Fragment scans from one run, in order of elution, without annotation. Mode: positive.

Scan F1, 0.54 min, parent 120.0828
mass/charge;Abund %
91.054;16
102.045;6
103.054;100
104.057;5
105.076;3
118.069;4
120.083;15

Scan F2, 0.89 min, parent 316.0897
mass/charge;Abund %
93.033;8
119.051;7
121.089;3
125.060;56
137.066;5
144.079;5
146.057;11
151.041;3
152.040;4
153.056;100
154.061;7
164.048;3
188.069;20
195.070;12
257.083;3

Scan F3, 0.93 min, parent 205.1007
mass/charge;Abund %
91.054;3
115.055;13
117.061;10
118.066;100
119.067;6
130.065;11
132.080;14
142.067;14
143.072;35
144.080;29
145.080;4
146.060;51
147.062;4
155.062;4
159.093;6
170.062;9
188.074;5

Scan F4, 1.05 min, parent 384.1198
mass/charge;Abund %
116.066;3
120.082;4
136.062;18
144.092;4
146.062;20
147.063;5
151.025;4
162.081;11
188.069;49
189.074;10
192.054;8
205.095;14
206.060;5
220.122;17
221.116;4
234.065;19
236.994;4
252.073;100
253.071;26
254.087;3
382.158;4

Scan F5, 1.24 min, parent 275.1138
mass/charge;Abund %
121.020;3
151.043;6
168.086;3
184.107;3
216.131;2
217.107;26
275.111;100

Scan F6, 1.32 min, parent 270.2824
mass/charge;Abund %
107.015;9
145.026;5
149.061;4
223.101;10
224.114;4
233.007;8
251.021;13
270.281;100

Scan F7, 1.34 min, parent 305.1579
mass/charge;Abund %
119.045;2
160.045;7
170.079;6
183.065;3
195.090;12
196.103;5
198.090;3
207.084;3
213.037;3
229.097;4
233.119;2
240.099;5
259.281;4
260.119;2
285.125;8
287.120;2
305.158;100

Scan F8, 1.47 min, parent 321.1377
mass/charge;Abund %
99.080;6
107.048;7
116.071;6
127.040;6
145.031;15
149.060;14
163.028;6
177.053;8
179.102;6
201.097;7
231.096;10
238.123;6
259.118;10
261.135;33
262.119;6
277.145;11
278.136;8
284.111;8
285.114;10
304.205;14
319.137;100
321.141;25

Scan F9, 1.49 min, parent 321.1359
mass/charge;Abund %
93.063;6
117.041;5
120.077;10
128.102;8
130.068;12
137.054;5
145.028;13
150.058;7
158.104;5
177.057;7
178.076;5
221.118;6
231.080;7
233.143;6
236.130;5
238.099;5
260.125;5
261.136;31
277.126;20
284.124;9
302.129;10
319.137;100

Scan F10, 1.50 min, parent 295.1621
mass/charge;Abund %
91.055;17
93.070;12
100.074;35
103.056;9
119.049;64
120.079;70
121.085;9
136.073;12
147.044;76
151.046;14
157.043;8
161.107;16
164.047;9
175.039;63
176.042;10
179.069;17
186.092;18
187.091;8
207.067;100
208.063;9
232.096;8
278.103;10

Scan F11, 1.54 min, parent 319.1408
mass/charge;Abund %
98.061;4
137.059;7
158.992;5
171.069;6
177.053;9
189.059;5
203.018;5
211.092;7
231.093;5
233.134;8
247.049;5
257.091;6
259.119;17
261.129;23
267.036;5
277.127;35
278.130;9
279.093;5
284.114;12
302.129;8
303.122;7
319.136;100

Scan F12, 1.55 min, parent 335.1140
mass/charge;Abund %
117.035;7
123.060;12
137.057;10
142.083;11
145.027;17
149.057;7
153.080;6
155.064;7
192.097;8
213.058;10
220.131;7
221.126;8
227.080;10
231.094;9
233.075;7
234.124;17
269.101;7
275.114;54
276.104;7
287.102;15
316.111;7
333.113;100

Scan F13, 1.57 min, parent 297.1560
mass/charge;Abund %
103.053;6
119.050;11
120.073;5
126.087;11
133.026;7
147.045;34
148.049;6
149.023;5
157.039;7
160.015;12
161.108;53
162.031;6
162.114;6
164.041;7
175.039;43
176.041;10
179.070;10
192.047;9
207.063;40
216.111;6
238.173;5
295.167;100

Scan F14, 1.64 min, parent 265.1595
mass/charge;Abund %
117.034;36
120.078;5
134.034;3
145.029;100
146.032;9
149.060;31
177.055;58
178.058;4
248.127;5

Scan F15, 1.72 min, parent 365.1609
mass/charge;Abund %
119.052;3
305.158;33
306.167;5
363.162;100

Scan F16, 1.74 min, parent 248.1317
mass/charge;Abund %
91.052;30
93.069;33
110.096;34
121.030;76
122.031;6
123.041;3
248.128;100

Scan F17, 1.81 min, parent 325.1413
mass/charge;Abund %
119.064;4
124.038;7
129.071;5
136.105;6
137.053;4
145.030;7
147.081;6
151.017;5
159.089;4
173.071;7
175.078;12
176.079;6
179.070;4
191.080;100
192.083;7
193.091;6
233.105;6
249.068;6
267.110;4
307.129;33
308.122;5
309.126;6

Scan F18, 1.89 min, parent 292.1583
mass/charge;Abund %
91.054;5
93.070;12
95.084;2
124.113;37
125.115;5
151.042;5
277.132;2
292.155;100

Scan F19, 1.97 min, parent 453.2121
mass/charge;Abund %
177.053;4
289.077;4
393.211;16
394.209;4
436.171;4
451.217;100
453.218;6

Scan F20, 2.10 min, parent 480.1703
mass/charge;Abund %
119.045;61
137.062;48
147.046;29
151.047;38
162.060;22
175.067;20
177.064;28
251.108;26
264.235;22
265.093;41
279.103;78
280.104;31
297.111;49
299.126;39
309.111;100
311.126;64
320.182;28
329.134;24
341.134;69
363.086;40
417.171;20
477.243;22

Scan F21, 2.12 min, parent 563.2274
mass/charge;Abund %
151.042;34
295.057;39
325.072;81
337.067;80
351.091;23
355.078;35
379.082;100
380.080;31
391.079;33
397.092;38
403.078;41
409.092;54
421.089;25
427.101;38
433.096;23
439.099;29
445.092;31
451.100;58
457.106;24
493.101;25
511.123;26
529.137;24

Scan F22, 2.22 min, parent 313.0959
mass/charge;Abund %
97.022;9
103.055;10
120.076;8
121.073;7
123.112;8
151.040;100
152.045;11
167.061;5
177.056;6
191.024;6
268.185;7
270.274;38
283.103;27
293.146;8

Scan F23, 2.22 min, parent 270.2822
mass/charge;Abund %
119.047;23
124.034;7
134.047;8
147.044;17
153.018;77
154.024;9
225.100;17
226.105;6
254.213;15
270.279;100

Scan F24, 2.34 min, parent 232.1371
mass/charge;Abund %
91.054;19
92.058;2
93.069;31
94.071;2
105.032;49
106.037;5
108.083;3
110.095;38
111.101;4
122.060;2
232.135;100

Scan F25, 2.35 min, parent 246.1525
mass/charge;Abund %
91.052;10
93.069;22
95.082;2
105.029;4
124.112;76
125.115;6
142.063;3
246.150;100

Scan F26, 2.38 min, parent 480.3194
mass/charge;Abund %
95.078;12
107.084;9
109.100;14
119.087;9
121.104;11
142.120;9
149.133;11
151.038;11
152.066;9
163.143;9
205.196;21
222.221;35
240.233;20
252.226;10
264.234;24
280.228;11
282.243;100
283.243;25
298.235;13
300.251;47
301.253;9
317.074;10

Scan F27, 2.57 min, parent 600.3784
mass/charge;Abund %
104.107;7
105.070;3
107.086;2
113.060;53
114.062;9
119.087;2
133.100;2
141.056;5
142.063;3
143.071;3
145.102;3
201.137;2
253.195;2
301.075;5
302.077;8
303.076;4
343.226;6
361.238;11
362.243;3
363.249;3
422.329;5
600.375;100

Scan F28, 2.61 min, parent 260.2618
mass/charge;Abund %
95.083;29
109.098;8
121.113;5
145.088;7
224.240;37
225.247;10
240.228;9
242.251;100
243.248;35
258.241;5

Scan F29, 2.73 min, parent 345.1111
mass/charge;Abund %
122.031;11
124.109;9
131.049;9
137.060;44
175.077;19
183.062;13
209.080;10
222.077;9
223.077;9
235.084;12
237.068;11
239.072;9
251.081;16
263.081;15
265.051;12
281.091;46
291.075;19
299.103;32
309.088;100
310.094;17
327.099;54
328.101;17

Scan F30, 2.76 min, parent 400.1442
mass/charge;Abund %
116.071;24
165.018;100
166.022;4
183.030;9
205.049;4
243.063;4
285.075;31
286.082;7

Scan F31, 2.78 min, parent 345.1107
mass/charge;Abund %
131.047;11
137.059;86
138.066;10
147.083;11
175.073;14
183.057;11
195.056;10
207.091;9
222.080;8
235.092;12
251.083;10
255.078;8
263.082;13
265.072;8
281.094;24
282.091;8
291.079;19
299.103;30
309.088;100
310.094;12
327.097;37
328.098;10

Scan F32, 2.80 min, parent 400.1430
mass/charge;Abund %
116.071;23
123.006;7
165.019;100
166.025;8
183.028;7
285.076;48
286.080;8

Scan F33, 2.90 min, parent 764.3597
mass/charge;Abund %
93.068;19
105.069;24
107.086;22
119.085;40
133.100;28
145.101;32
147.118;33
159.115;45
161.132;30
172.042;19
199.151;20
213.163;22
225.162;19
227.179;92
231.138;25
255.209;29
259.155;21
301.072;72
301.217;100
302.218;23
348.196;21
422.232;40

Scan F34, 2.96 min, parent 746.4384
mass/charge;Abund %
104.105;2
113.060;21
114.064;3
115.043;2
127.037;2
145.050;2
177.059;3
181.114;2
185.135;2
255.208;2
256.214;2
277.178;7
278.183;2
301.213;2
345.241;29
346.245;11
347.256;4
348.265;1
363.245;2
406.330;9
407.333;2
746.430;100

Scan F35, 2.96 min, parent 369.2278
mass/charge;Abund %
112.075;7
137.060;6
175.037;4
201.112;4
227.085;4
237.068;4
239.083;4
353.163;6
355.959;5
367.204;18
369.223;100

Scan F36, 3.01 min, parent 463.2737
mass/charge;Abund %
93.069;11
95.086;9
97.029;8
119.087;14
121.099;9
133.102;14
147.107;9
157.100;11
159.119;12
171.115;7
189.158;7
213.150;9
224.239;32
227.178;9
240.231;10
255.209;9
265.201;9
266.247;100
267.249;17
282.242;17
283.213;14
284.257;16

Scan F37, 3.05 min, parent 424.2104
mass/charge;Abund %
103.052;7
119.043;9
120.078;20
123.044;10
128.042;8
135.069;10
136.077;21
137.070;20
146.062;24
147.049;7
147.125;9
225.106;12
250.156;100
251.153;18
310.187;11
311.135;9
312.207;13
338.190;32
339.185;16
348.191;9
369.225;36
370.218;13

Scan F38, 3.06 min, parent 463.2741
mass/charge;Abund %
91.051;6
93.070;6
95.083;8
97.029;9
109.102;8
119.087;8
123.117;8
133.102;12
157.097;6
159.119;11
224.237;63
225.238;10
227.165;7
242.245;16
254.249;7
255.216;11
266.247;100
267.251;25
283.205;10
284.257;60
285.251;9
460.336;9

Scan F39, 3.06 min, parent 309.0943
mass/charge;Abund %
105.069;5
151.040;7
165.113;3
206.088;11
207.092;8
221.116;4
235.085;10
250.115;6
263.085;100
264.089;19
265.088;5
270.278;4
281.090;9
282.085;5
291.077;11

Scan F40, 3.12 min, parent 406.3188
mass/charge;Abund %
97.104;12
113.063;5
137.064;4
147.037;4
226.252;100
227.255;26
244.266;27
245.267;8
266.256;5
268.262;5
269.266;4
334.268;5
345.249;8
370.293;12
406.320;5

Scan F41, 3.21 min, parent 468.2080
mass/charge;Abund %
135.081;10
145.047;6
224.237;10
252.119;6
270.140;8
284.254;14
288.139;12
325.112;7
415.173;7
417.247;5
432.188;8
433.182;6
450.200;22
451.204;9
465.185;10
466.256;6
468.207;100

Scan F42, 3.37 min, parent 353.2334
mass/charge;Abund %
121.069;4
131.091;2
219.030;11
225.106;4
277.073;3
293.173;5
323.096;3
336.249;2
350.167;2
351.214;47
353.230;100

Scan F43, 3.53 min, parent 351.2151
mass/charge;Abund %
95.089;2
119.043;3
121.091;3
217.169;2
233.190;24
234.192;6
235.202;3
261.233;2
279.239;5
304.696;3
315.173;2
351.211;100

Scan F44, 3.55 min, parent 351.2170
mass/charge;Abund %
109.096;100
117.075;53
173.117;78
207.062;69
229.078;47
331.157;95
349.174;50

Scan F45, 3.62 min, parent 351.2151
mass/charge;Abund %
217.161;16
233.189;55
234.195;25
235.197;5
333.192;6
349.202;4
351.216;100

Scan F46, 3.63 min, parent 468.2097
mass/charge;Abund %
158.082;5
159.116;5
199.148;10
209.133;18
211.148;10
213.163;13
225.163;5
227.151;14
239.181;4
241.189;6
293.227;4
295.233;5
309.256;4
319.242;32
320.246;8
337.252;63
338.257;15
412.283;100
413.286;23
414.293;4
430.291;6
468.206;5

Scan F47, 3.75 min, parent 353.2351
mass/charge;Abund %
207.066;27
321.290;18
351.212;100

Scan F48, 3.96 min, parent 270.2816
mass/charge;Abund %
103.050;5
105.069;10
109.096;6
118.065;7
119.087;15
121.097;7
125.100;8
128.062;7
131.086;13
133.099;6
173.135;9
185.141;5
195.092;10
196.077;5
215.176;9
223.093;7
241.090;15
270.281;100

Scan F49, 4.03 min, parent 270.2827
mass/charge;Abund %
119.087;10
121.100;4
131.088;15
145.107;7
159.116;8
270.281;100

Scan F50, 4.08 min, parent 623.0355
mass/charge;Abund %
245.940;8
267.945;8
269.944;7
274.934;7
287.948;7
289.944;12
290.930;7
309.955;6
331.956;14
351.960;9
353.958;6
373.968;7
393.971;28
413.977;16
415.972;15
455.988;21
475.993;21
477.989;32
540.007;100
541.009;13
558.016;31
623.032;68

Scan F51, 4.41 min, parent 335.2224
mass/charge;Abund %
333.207;11
335.218;100

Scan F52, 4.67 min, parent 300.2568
mass/charge;Abund %
97.100;5
212.238;94
213.241;16
240.239;5
254.248;100
255.252;22
256.254;4

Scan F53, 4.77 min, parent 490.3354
mass/charge;Abund %
100.074;10
105.068;19
109.103;9
128.067;10
133.098;9
145.104;11
154.088;13
159.113;12
169.104;9
177.055;11
178.080;9
183.111;13
184.079;9
194.118;19
209.125;16
226.160;9
258.147;12
283.198;10
284.165;12
380.260;12
398.266;100
399.269;40

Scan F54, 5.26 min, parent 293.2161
mass/charge;Abund %
91.053;60
92.056;8
93.069;66
97.100;10
105.070;62
106.072;8
107.050;100
109.098;14
117.070;23
119.087;43
121.100;19
129.068;9
131.085;29
133.100;13
135.081;8
145.101;10
149.097;82
150.098;7
229.189;7
247.203;8
275.201;48
276.204;8

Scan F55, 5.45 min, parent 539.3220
mass/charge;Abund %
178.085;6
216.121;5
226.110;5
262.158;4
273.166;5
381.366;5
449.198;5
505.345;7
506.334;6
522.322;4
537.336;31
539.320;100

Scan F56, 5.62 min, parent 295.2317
mass/charge;Abund %
91.055;29
93.070;39
95.049;77
105.072;36
107.085;42
109.071;32
111.079;13
117.070;14
119.085;19
121.100;18
129.067;21
133.098;25
135.081;16
147.115;12
151.113;16
165.126;40
231.213;17
241.194;15
249.222;42
259.205;12
277.217;100
278.218;38

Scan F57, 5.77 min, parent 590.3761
mass/charge;Abund %
107.049;3
109.102;5
135.045;7
153.055;100
154.058;11
155.102;4
170.082;7
194.084;4
196.062;11
241.196;4
247.201;4
259.203;4
277.216;24
278.221;4
319.229;4
348.180;14
349.179;3
364.176;5
366.190;25
367.192;7

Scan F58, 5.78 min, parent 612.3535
mass/charge;Abund %
388.172;5
510.279;100
511.283;25
512.287;5
612.350;53

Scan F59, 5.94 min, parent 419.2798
mass/charge;Abund %
161.138;3
179.086;2
196.112;3
203.111;2
218.137;13
225.148;2
240.165;13
318.184;3
399.359;3
417.305;2
419.276;100

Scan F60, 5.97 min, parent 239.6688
mass/charge;Abund %
105.056;5
106.065;8
129.058;12
135.060;6
136.065;5
143.073;16
150.083;6
151.089;5
167.074;16
168.080;5
174.081;12
175.087;8
181.088;23
182.091;22
188.094;7
189.100;16
190.107;6
196.106;36
203.113;29
204.120;90
218.135;100
230.096;8

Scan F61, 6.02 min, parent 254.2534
mass/charge;Abund %
97.100;5
156.175;4
212.238;100
213.241;15

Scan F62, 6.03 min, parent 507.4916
mass/charge;Abund %
212.238;67
213.241;8
254.249;100
255.251;17

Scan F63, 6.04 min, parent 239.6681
mass/charge;Abund %
118.064;10
119.076;8
137.069;8
143.074;15
151.095;9
152.092;9
153.065;8
155.078;9
156.080;13
161.076;8
167.076;31
173.075;10
174.084;15
181.088;20
182.094;33
189.099;43
196.104;62
203.117;19
204.119;80
218.137;100
227.071;9
230.095;18

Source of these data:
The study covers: Solanum lycopersicum, Capsicum annuum, Solanum umbelliferum
Acquired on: micrOTOF-Q II
Preparation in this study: Tissue extracted in 2:2:1 ethyl acetate:methanol:water with bead beating, dried, resuspended in 9:1 methanol:water; Agilent 1290 UHPLC, C18 Kinetex column, Bruker QTOF ESI positive, DDA.
Fruit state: dry
Material: fruit
Extract: ethyl acetate:methanol:water 2:2:1
Study: 3D Nightshades MTQ
